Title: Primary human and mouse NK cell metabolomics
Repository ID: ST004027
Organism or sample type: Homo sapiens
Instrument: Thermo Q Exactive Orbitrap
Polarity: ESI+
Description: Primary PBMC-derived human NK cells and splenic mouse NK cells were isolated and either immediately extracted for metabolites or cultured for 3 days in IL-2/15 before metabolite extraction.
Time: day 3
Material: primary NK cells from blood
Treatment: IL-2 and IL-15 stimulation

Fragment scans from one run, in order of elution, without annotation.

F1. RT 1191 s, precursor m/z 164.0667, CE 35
strong (>30%): 51.4505 55.3845 57.1246 62.6732 65.1244 87.5721 91.3022 91.7966 103.4168 118.0347 120.6025 136.6561 148.5410

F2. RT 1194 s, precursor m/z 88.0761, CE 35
strong (>30%): 88.0762
medium (5-30%): 70.0658

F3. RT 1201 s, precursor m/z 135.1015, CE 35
strong (>30%): 73.0658 132.0585

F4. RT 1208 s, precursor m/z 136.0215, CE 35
strong (>30%): 136.0218
medium (5-30%): 91.0551
weak (<5%): 50.9204 67.9414 122.0144

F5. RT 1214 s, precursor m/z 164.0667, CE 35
strong (>30%): 90.9103 100.0250 105.0693

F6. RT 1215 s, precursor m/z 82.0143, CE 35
strong (>30%): 58.9987 71.0299 77.0093
medium (5-30%): 52.0141

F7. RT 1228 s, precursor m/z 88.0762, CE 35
strong (>30%): 88.0762
medium (5-30%): 70.0658

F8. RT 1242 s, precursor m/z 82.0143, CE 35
strong (>30%): 58.9987 63.0437 67.9728 71.0297

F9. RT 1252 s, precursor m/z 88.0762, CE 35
strong (>30%): 88.0762
medium (5-30%): 70.0658
weak (<5%): 67.9615 75.9066

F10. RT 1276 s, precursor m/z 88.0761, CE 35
strong (>30%): 88.0762
medium (5-30%): 70.0658
weak (<5%): 71.8859

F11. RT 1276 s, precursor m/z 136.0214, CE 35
strong (>30%): 136.0216
medium (5-30%): 91.0549
weak (<5%): 63.8834 89.0289

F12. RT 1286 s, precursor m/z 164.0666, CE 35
strong (>30%): 54.8750 55.0170 59.9984 61.0390 65.2261 89.4577 104.5696 120.7833 129.3878 132.3315
